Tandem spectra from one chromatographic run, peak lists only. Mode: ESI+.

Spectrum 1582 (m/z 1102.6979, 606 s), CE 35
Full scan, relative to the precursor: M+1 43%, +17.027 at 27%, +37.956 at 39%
339.0872:9 485.2233:15 486.2288:18 487.1674:8 607.2120:12 608.2549:10 647.3174:17 648.2919:25 665.1859:69 666.2589:100 892.5781:9 988.8363:7 1044.3829:25 1084.5618:36

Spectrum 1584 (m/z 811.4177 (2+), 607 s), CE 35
666.1370:24 680.1279:65 680.9440:15 722.6861:15 727.7170:6 736.5947:100 737.4580:18 788.5451:14 793.0892:7 1066.4023:7 1164.3931:18 1165.4542:16 1221.5819:10 1222.4856:9

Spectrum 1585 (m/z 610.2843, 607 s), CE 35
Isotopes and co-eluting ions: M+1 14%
195.2090:18 236.1632:9 365.1925:13 366.1872:6 368.1429:11 397.1944:100 398.1927:22 436.1945:14 448.1909:99 449.2247:23 577.2393:22 578.2334:8

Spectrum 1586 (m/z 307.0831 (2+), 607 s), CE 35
130.0613:99 242.6945:35 269.5782:40 275.6480:55 298.5832:89 355.0301:100 381.1153:7 409.0609:15 484.0391:58 538.1109:15

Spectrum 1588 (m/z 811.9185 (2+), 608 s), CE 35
666.5151:25 680.2020:75 680.9492:33 723.0174:24 728.0876:12 736.7255:100 737.3420:42 788.5629:26 794.0332:12 1066.3914:12 1164.4673:12 1165.4646:24 1166.4509:12 1222.5217:13

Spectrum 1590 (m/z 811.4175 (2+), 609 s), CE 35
665.8486:18 666.4730:22 679.8147:62 680.5187:66 722.3560:16 723.1124:14 736.2808:89 736.9702:100 787.7746:14 788.5106:18 1065.4036:16 1164.4963:30 1165.4849:21 1221.5079:17

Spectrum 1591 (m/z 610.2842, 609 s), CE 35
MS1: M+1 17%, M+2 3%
174.2195:4 195.1577:19 236.1369:9 365.1870:16 366.2814:5 368.1456:10 369.1448:4 397.2086:98 398.2227:28 436.1949:12 448.2017:100 449.2200:31 577.2188:23 578.2416:10

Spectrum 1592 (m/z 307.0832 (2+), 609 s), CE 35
130.1679:94 242.5578:26 243.2359:6 269.6269:37 275.6299:59 298.5476:99 355.0777:100 380.9731:7 409.0474:13 484.0294:54 538.0450:18

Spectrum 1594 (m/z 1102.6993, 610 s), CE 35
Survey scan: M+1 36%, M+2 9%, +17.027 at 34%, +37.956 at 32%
339.2360:8 485.3485:12 486.2325:17 607.2567:11 608.4429:7 647.1600:15 648.2980:19 665.2801:69 666.2706:100 892.4310:6 893.2675:11 971.4720:10 1044.2671:35 1084.3541:43

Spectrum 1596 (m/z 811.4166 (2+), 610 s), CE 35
666.1331:21 680.1092:68 681.0056:18 722.6838:21 736.6155:100 737.4639:19 788.4590:14 793.2154:8 1065.4409:7 1066.4460:7 1164.4922:19 1165.5198:19 1221.4868:9 1222.5000:11

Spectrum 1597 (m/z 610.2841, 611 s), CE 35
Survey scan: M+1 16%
195.0919:17 236.2061:10 365.2089:11 366.3062:5 368.1870:11 397.1719:99 398.2515:29 436.1915:12 448.1749:100 449.2272:25 577.2470:26 578.2325:11

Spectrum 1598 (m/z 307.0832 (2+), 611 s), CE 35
130.0789:89 242.6001:28 243.2348:6 269.5852:32 275.6121:47 298.5845:100 355.1125:100 381.0254:7 409.1108:13 484.0662:57 538.0512:14

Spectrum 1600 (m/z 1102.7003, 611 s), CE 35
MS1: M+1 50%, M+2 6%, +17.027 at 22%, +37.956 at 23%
339.1772:19 485.2916:20 486.3194:31 514.1698:10 607.2608:16 608.2817:14 647.1376:17 648.3354:30 665.2429:93 666.3281:100 893.0060:16 1044.3359:26 1083.9945:19 1084.6959:38

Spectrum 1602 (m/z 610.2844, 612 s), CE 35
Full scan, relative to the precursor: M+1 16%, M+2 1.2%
174.1167:4 195.1739:17 236.1678:9 365.2095:12 366.1843:5 368.2012:11 397.2078:100 398.2878:22 436.0992:13 448.2103:99 449.1982:22 577.2227:22 578.3005:8

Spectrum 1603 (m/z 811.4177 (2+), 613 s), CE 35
666.1052:27 666.8603:9 680.1135:87 680.9100:19 722.6449:21 727.9400:11 736.2379:30 736.8904:100 788.4791:16 793.9310:10 1065.4885:11 1164.4652:15 1165.4911:19 1222.4608:11

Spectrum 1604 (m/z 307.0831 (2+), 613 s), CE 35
130.0855:96 242.6157:34 269.6031:38 275.5969:55 298.5285:96 355.0415:100 381.0271:10 409.1845:14 484.0569:57 538.2014:15

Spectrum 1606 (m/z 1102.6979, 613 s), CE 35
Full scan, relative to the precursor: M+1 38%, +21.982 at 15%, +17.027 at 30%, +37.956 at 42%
339.4028:7 485.1581:11 486.2786:26 607.2372:9 608.3910:13 647.3411:19 648.2167:21 665.2255:50 666.2189:100 892.2504:15 893.3146:9 1043.8435:9 1044.5197:18 1084.3961:36

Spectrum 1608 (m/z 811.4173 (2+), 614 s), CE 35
665.7438:7 666.4720:14 679.7640:23 680.5158:56 722.6715:16 736.6146:100 737.5047:20 788.0852:12 793.5423:7 1065.3885:8 1066.4226:7 1164.4069:16 1165.4517:13 1222.4636:10

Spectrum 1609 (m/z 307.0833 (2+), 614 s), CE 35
130.1578:96 242.6135:30 243.2340:6 269.5775:32 275.6544:46 298.5540:100 355.0818:95 356.1555:6 381.0779:8 409.1299:13 466.1429:4 484.0085:55 538.1240:14

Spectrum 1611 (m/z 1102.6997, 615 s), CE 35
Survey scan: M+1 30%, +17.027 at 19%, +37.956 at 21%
485.2117:12 486.2842:30 487.1943:9 607.3035:10 608.3191:11 633.3704:7 647.2892:17 648.3245:33 665.1980:66 666.2761:100 746.4717:6 893.3926:7 1044.3350:29 1084.6902:29

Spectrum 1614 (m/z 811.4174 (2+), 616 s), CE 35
665.7734:9 666.4693:16 680.0284:64 680.8959:13 722.3594:8 723.0219:12 736.5840:100 737.4345:16 788.0778:14 1065.3796:9 1164.4332:18 1165.4564:15 1221.4558:9 1222.4955:8

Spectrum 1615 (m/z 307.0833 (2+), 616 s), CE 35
130.0846:95 242.5396:29 243.1654:5 269.5952:37 275.6531:60 298.6271:97 355.0426:100 381.0648:6 409.0652:12 484.0529:62 538.1767:14

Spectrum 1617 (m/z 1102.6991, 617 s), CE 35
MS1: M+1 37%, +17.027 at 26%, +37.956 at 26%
485.2535:17 486.2532:29 487.2740:8 608.3348:17 647.2535:23 648.2666:32 665.2054:81 666.2459:100 893.2184:7 989.6185:8 1043.8704:17 1044.5212:29 1084.0288:8 1084.7141:33

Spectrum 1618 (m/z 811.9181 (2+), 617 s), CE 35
665.9681:12 666.5843:21 680.1838:63 680.9899:31 722.9365:28 736.7702:100 737.5010:43 788.2794:14 788.9573:11 1066.4432:9 1164.4059:11 1165.4645:26 1166.4631:11 1222.4447:12

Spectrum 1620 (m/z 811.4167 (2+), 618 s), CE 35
666.1928:21 680.1263:74 680.8708:17 722.6943:17 723.4592:8 736.6615:100 737.4537:24 788.1039:14 788.8461:9 793.6202:10 1066.4407:9 1164.4880:15 1165.4199:21 1222.5342:12

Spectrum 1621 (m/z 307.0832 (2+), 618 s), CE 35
130.1111:87 242.7073:29 269.5548:35 275.6429:46 298.6046:95 355.0470:100 381.1064:8 409.1298:14 484.1071:54 538.0787:15

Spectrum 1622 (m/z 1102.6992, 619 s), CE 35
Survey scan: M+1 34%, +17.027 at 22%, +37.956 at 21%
485.2786:17 486.0863:12 504.2030:9 607.2722:12 647.1891:23 648.3599:27 665.1997:71 666.2740:100 891.6263:8 892.3438:9 893.2351:10 1043.9297:16 1044.5409:27 1084.5474:27

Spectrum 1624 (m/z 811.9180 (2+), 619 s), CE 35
666.1228:19 666.7971:19 680.4334:100 681.3957:14 722.7331:15 723.5627:20 736.6923:79 737.3176:77 737.9294:20 788.5739:24 1164.4991:13 1165.4893:24 1166.5212:20 1222.5338:15

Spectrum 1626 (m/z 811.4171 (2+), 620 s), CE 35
665.7885:13 666.5117:13 680.0229:71 680.9099:12 722.5934:19 736.5427:100 737.3658:17 788.0082:16 793.5563:9 1065.4280:10 1164.4819:22 1165.4781:15 1221.4612:10 1222.5420:8

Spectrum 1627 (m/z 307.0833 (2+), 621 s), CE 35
130.1110:90 242.6295:29 269.5969:35 275.5803:50 298.5441:88 355.0536:100 380.9378:8 409.0939:14 484.0882:50 538.1528:14

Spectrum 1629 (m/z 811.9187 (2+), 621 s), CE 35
666.2099:19 666.9715:16 680.2083:72 680.9669:39 723.0065:25 736.7433:100 737.4381:60 788.2776:13 788.9789:12 1066.4734:11 1164.5370:13 1165.4910:24 1166.4561:13 1222.4786:14

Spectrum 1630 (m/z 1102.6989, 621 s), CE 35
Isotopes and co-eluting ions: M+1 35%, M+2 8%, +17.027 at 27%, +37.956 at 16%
339.2255:9 485.5916:16 486.2713:22 487.1204:9 504.1956:10 608.4147:9 647.2107:25 648.2816:32 665.1509:85 666.3467:100 860.0377:9 893.2321:10 1044.3362:49 1084.4703:53

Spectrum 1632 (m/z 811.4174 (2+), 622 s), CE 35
666.1081:21 680.0139:61 680.9322:15 722.6445:18 727.6467:6 736.5976:100 737.4368:19 788.1039:13 1065.3333:8 1066.3757:7 1164.4929:20 1165.4834:15 1221.4819:9 1222.4761:9

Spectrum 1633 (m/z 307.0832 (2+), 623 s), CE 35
130.1484:89 242.7033:36 260.4977:4 269.5228:37 275.6314:51 298.5895:100 355.0620:96 381.0720:6 409.0073:12 484.0473:51 538.0242:16

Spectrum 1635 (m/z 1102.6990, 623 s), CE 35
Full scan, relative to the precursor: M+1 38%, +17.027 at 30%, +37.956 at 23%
485.4618:20 486.3069:18 487.1498:6 536.6770:7 607.1342:6 647.2560:23 648.2911:27 665.2954:74 666.3613:100 892.4388:9 893.3046:10 989.3301:6 1044.3191:41 1084.5649:29

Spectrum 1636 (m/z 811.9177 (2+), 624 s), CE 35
666.6833:21 680.2420:81 681.0014:25 722.7211:18 728.0516:10 736.7162:100 737.4348:50 788.4721:25 793.4841:14 1066.3979:10 1164.4048:11 1165.4358:25 1166.4893:9 1222.4692:13

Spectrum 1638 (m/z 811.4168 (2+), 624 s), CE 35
666.0870:24 679.8293:40 680.4724:45 722.6296:16 727.6317:7 736.5592:100 737.4815:19 788.0572:17 793.5146:10 1065.3779:9 1164.4349:20 1165.4585:18 1221.4923:11 1222.4994:8

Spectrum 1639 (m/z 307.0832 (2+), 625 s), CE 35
130.0713:92 242.6883:30 269.6134:40 275.6920:49 298.6035:89 355.0967:100 381.0380:6 409.0841:14 484.0302:57 538.0405:14

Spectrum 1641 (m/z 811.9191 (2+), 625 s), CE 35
666.2537:29 666.9210:11 680.2304:67 680.9731:42 722.7553:18 723.4493:15 736.7177:100 737.4483:70 788.5240:28 1066.3770:13 1164.4497:12 1165.4792:26 1166.4651:14 1222.5769:13

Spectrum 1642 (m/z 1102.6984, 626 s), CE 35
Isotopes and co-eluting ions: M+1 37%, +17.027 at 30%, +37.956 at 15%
339.1434:9 485.2890:12 486.2524:22 487.1921:6 607.2299:7 608.3522:17 647.1838:18 648.4346:22 665.2222:86 666.2726:100 892.0492:8 893.0568:7 1044.2815:32 1084.6421:31

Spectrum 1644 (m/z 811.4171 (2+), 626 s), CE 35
666.0624:24 679.6913:33 680.4326:45 722.6533:19 736.5732:100 737.3362:20 788.0367:17 793.5439:9 1065.3556:8 1066.3938:9 1164.4867:20 1165.4570:18 1221.4547:10 1222.5228:11

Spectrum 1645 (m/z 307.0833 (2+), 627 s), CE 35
130.0667:92 242.7967:35 269.6180:37 275.6241:50 289.1292:8 298.5683:93 355.0963:100 381.0533:5 409.0305:13 484.0190:54 538.0786:14

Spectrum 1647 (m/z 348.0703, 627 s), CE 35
119.0969:6 136.1186:100

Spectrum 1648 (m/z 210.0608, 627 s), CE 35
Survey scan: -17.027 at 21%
164.0989:70 175.0405:7 192.9146:100

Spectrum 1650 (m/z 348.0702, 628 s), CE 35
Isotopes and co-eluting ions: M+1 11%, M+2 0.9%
119.1467:6 136.1000:100

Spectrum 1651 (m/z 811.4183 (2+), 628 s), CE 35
666.0873:22 679.7510:31 680.4617:47 722.6579:15 736.5297:100 737.3894:22 787.7756:8 788.5400:12 1065.4275:7 1066.4211:8 1164.4460:17 1165.4492:16 1221.4629:9 1222.5088:9

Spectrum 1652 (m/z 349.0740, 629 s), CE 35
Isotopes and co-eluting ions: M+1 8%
119.1197:5 136.1064:100 137.0915:12

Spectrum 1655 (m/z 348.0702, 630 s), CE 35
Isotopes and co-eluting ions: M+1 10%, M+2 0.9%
119.1842:6 136.1103:100

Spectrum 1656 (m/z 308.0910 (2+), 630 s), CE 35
130.0612:18 162.0901:30 179.0320:100 233.0473:18 242.7333:5 243.9583:6 269.7225:6 275.8577:9 280.0513:5 290.0998:6 298.7252:17 355.0506:17 484.1878:9

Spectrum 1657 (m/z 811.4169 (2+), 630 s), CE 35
666.0549:25 679.7264:32 680.4526:44 722.5795:18 736.5218:100 737.4317:21 787.7954:8 788.5184:10 1065.3978:10 1066.3719:6 1164.4368:23 1165.4578:17 1221.4712:9 1222.4905:7

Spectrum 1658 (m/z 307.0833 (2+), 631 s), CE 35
130.0717:92 242.5858:25 269.6461:34 275.5311:55 298.5329:85 299.2095:5 355.1441:100 380.9583:8 409.1263:12 484.0825:58 538.0872:15

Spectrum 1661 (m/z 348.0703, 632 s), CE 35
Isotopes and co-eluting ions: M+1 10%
136.0955:100

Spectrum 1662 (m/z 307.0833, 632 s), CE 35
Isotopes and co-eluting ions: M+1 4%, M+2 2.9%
130.1689:100 195.0813:5

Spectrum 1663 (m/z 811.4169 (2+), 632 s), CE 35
666.0812:22 680.0355:65 680.8981:17 722.2960:9 723.0290:12 736.5034:100 737.4482:18 788.0429:14 793.0775:7 1065.4758:9 1164.4955:21 1165.4893:15 1221.4775:11 1222.4944:9

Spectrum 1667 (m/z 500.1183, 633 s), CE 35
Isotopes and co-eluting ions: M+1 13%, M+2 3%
186.2226:15 302.0947:6 304.9763:14 332.1661:13 338.1630:9 365.7652:5 383.3511:7 411.0308:16 454.0205:6 463.9044:27 472.2011:10 482.1717:100

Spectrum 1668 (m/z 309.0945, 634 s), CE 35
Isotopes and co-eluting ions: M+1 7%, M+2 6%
162.1069:27 179.0976:100 180.1904:6 233.0413:16 290.1040:5

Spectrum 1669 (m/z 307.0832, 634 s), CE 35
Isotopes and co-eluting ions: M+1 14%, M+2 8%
130.0591:100 179.0659:6 195.0384:39 209.1049:6 243.1886:6 272.0189:14 276.2266:4 288.9290:4 299.2105:6

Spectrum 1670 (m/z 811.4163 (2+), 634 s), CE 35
665.7172:14 666.4459:20 679.7547:48 680.4363:75 722.6473:27 736.2532:61 736.9557:100 788.1435:26 793.5516:13 1065.4463:12 1164.4250:25 1165.4829:26 1221.4766:12 1222.4998:15

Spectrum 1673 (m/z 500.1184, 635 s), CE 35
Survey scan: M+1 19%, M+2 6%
151.1314:10 214.9077:11 238.2078:9 307.1877:45 308.1401:52 313.9594:9 325.2279:39 332.4138:30 350.2802:23 371.3969:25 414.3875:19 446.3284:26 481.3925:100 482.4709:47

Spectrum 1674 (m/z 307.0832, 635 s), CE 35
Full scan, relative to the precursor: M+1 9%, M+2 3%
130.0569:100 179.0868:6 195.0513:23 209.0562:5 272.0229:24

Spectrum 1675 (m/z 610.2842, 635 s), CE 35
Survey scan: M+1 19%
195.0642:18 236.1494:9 365.2188:14 368.2058:11 397.1951:96 398.2058:25 436.0964:15 448.1924:100 449.3049:20 577.2117:22 578.2239:9

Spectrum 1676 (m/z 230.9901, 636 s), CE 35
132.1440:22 171.1492:9 185.0946:16 195.1437:4 196.1364:17 213.0842:100 214.1529:9

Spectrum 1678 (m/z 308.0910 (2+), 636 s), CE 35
130.0697:31 162.1209:33 179.0822:100 233.0923:18 242.7090:10 243.9516:8 269.5571:10 275.7404:16 280.0922:5 290.0907:8 298.6873:29 355.0714:28 356.0747:6 484.0187:16

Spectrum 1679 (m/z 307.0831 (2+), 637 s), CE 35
113.1224:5 130.0931:86 195.1492:5 242.7231:32 269.5669:32 272.1774:12 275.6239:46 298.6006:88 355.0726:100 381.0019:7 409.1001:14 484.0379:50 538.0753:13

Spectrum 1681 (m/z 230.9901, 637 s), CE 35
116.1131:4 147.0750:7 173.1744:11 185.1478:61 195.2027:12 196.2122:17 213.2112:100 214.1579:33 225.1741:7

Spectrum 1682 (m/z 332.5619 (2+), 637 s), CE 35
123.1358:100 136.1859:7 152.2001:5 170.1583:6 232.1183:6 314.1617:64 524.0989:55 541.9562:84

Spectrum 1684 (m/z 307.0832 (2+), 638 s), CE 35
130.0937:93 242.7585:35 269.5976:37 275.6412:53 298.6096:92 355.0297:100 381.0010:8 409.1360:13 484.0436:54 538.0790:16

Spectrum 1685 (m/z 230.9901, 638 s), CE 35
171.1903:5 173.0520:9 185.1002:46 195.1846:8 212.1161:10 213.1652:100 214.1841:17

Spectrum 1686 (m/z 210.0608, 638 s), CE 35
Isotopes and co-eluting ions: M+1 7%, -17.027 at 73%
174.9130:6 192.9678:100

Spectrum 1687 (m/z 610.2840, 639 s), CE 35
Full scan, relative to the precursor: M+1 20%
195.2170:17 236.2478:8 365.2518:15 366.2169:4 368.2365:13 397.2626:100 398.2831:23 436.0588:12 448.2087:99 449.1917:22 577.2042:22 578.2954:9

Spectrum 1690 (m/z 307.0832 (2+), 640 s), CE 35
130.0918:93 242.5038:17 243.1856:5 269.5684:30 275.5762:55 298.5282:95 299.2359:4 355.0643:100 381.0403:6 409.0816:14 484.0544:59 538.1334:15

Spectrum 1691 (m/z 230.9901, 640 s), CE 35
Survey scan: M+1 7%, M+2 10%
157.9508:5 171.0612:8 173.1667:5 181.1903:5 185.1886:100 195.1227:11 196.0732:28 201.1356:5 213.1101:94 214.1122:22

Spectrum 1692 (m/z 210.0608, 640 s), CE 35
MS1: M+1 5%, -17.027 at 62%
174.9987:7 192.8871:100

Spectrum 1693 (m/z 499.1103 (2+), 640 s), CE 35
306.1622:48 325.2664:33 334.2130:32 336.4512:30 366.3856:100 391.1181:47 423.0143:37 452.3331:37 454.7908:44 481.1052:61 512.2274:30 555.4440:90

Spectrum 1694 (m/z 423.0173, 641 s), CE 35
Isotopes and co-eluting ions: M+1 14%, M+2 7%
231.1027:11 243.2236:7 257.1198:12 261.2800:7 272.8538:7 292.9131:10 295.2464:13 317.1496:7 331.0164:19 348.1082:53 357.0182:10 360.8878:9 375.3320:8 404.9326:100

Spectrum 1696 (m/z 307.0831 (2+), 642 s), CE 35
130.1321:91 242.5188:30 243.2282:5 269.6055:37 275.6594:52 298.5328:90 299.2253:7 355.0502:100 356.0880:5 380.9823:8 409.0701:15 484.0875:63 538.1630:12

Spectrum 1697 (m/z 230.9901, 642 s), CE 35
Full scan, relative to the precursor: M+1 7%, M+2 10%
104.0766:5 148.1777:14 159.0438:17 168.8447:9 170.8303:8 175.1853:11 185.1528:100 194.1504:9 196.0752:18 199.1476:9 213.1987:71 214.0741:58

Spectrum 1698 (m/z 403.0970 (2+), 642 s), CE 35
203.1868:28 206.4144:96 231.0399:48 246.9134:14 253.1043:16 268.7418:14 270.2745:20 273.0951:27 282.2884:65 341.2307:16 353.7831:31 359.2491:29 367.2576:45 384.7762:100

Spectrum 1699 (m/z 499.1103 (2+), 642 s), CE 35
186.8930:27 297.2200:40 363.7910:49 369.9463:38 401.6883:61 434.9554:67 454.0319:57 469.7454:33 481.1265:100 483.2231:69 567.3025:35 663.3412:42 681.7132:29 808.6314:24

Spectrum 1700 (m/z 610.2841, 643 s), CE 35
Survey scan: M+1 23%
174.1343:4 195.0773:18 236.0846:11 365.2320:13 368.2038:12 397.1853:93 398.2052:26 436.1387:13 448.1907:100 449.2704:24 577.1951:19 578.2659:9

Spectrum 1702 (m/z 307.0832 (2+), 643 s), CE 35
130.1431:89 242.6709:35 269.5533:31 275.6306:55 298.5695:90 355.1324:100 380.9792:6 409.1018:15 484.0650:59 538.1105:15

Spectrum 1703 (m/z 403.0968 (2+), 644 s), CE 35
142.1714:11 229.2882:7 233.8387:27 247.2290:10 252.1522:32 296.0434:45 343.3416:12 359.1129:36 361.8345:20 366.2964:6 368.5098:10 375.1703:6 385.0943:100 479.6713:24

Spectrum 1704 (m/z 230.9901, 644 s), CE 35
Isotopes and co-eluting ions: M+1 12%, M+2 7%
131.9947:14 169.9981:4 185.1490:100 188.1075:5 213.2641:21

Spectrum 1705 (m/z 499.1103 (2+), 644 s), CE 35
240.6051:19 297.9057:27 326.4109:14 370.1603:95 396.2602:43 437.3154:43 443.0005:100 467.2859:50 480.8722:60 883.4244:32

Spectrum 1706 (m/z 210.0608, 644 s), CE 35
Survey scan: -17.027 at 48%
175.0731:6 192.9092:100

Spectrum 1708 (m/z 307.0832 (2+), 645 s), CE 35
130.1070:92 242.5861:23 243.2618:4 269.5856:33 275.6040:55 298.5231:95 355.1065:100 380.9751:6 409.1335:14 484.0912:55 538.1591:16

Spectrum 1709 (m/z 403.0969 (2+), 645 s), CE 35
143.0409:41 158.2721:40 171.1761:28 194.4670:25 221.1628:22 224.1813:18 229.3468:48 231.3962:21 241.2363:47 251.0811:18 331.3473:52 359.2569:44 385.1067:100 385.9528:39

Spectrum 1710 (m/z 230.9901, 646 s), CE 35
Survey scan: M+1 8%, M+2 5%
157.1712:14 185.0621:100 189.0859:5 213.1113:20 214.0368:20

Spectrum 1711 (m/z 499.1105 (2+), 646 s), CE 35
188.1393:14 191.1159:19 297.9629:34 307.1461:85 317.0207:43 352.1257:9 370.0611:100 384.3680:66 411.1554:20 481.2485:12 540.2529:81 568.2495:17 703.5968:42

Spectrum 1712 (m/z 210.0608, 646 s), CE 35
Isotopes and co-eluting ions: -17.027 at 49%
175.0822:6 192.8818:100

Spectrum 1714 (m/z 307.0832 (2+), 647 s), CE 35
130.1480:83 242.5707:28 243.2495:4 269.6649:33 275.6150:53 298.5442:74 299.1956:4 355.0819:100 356.1670:5 380.9274:8 409.1703:13 484.0659:52 485.1114:4 538.0685:13

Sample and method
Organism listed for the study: Spinacia oleracea
Mass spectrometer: LTQ-FT (Thermo Fisher Scientific)
Sample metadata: cultivar: Nihon; tissue: leaf; organism: Spinacia oleracea; treatment: UV cut film
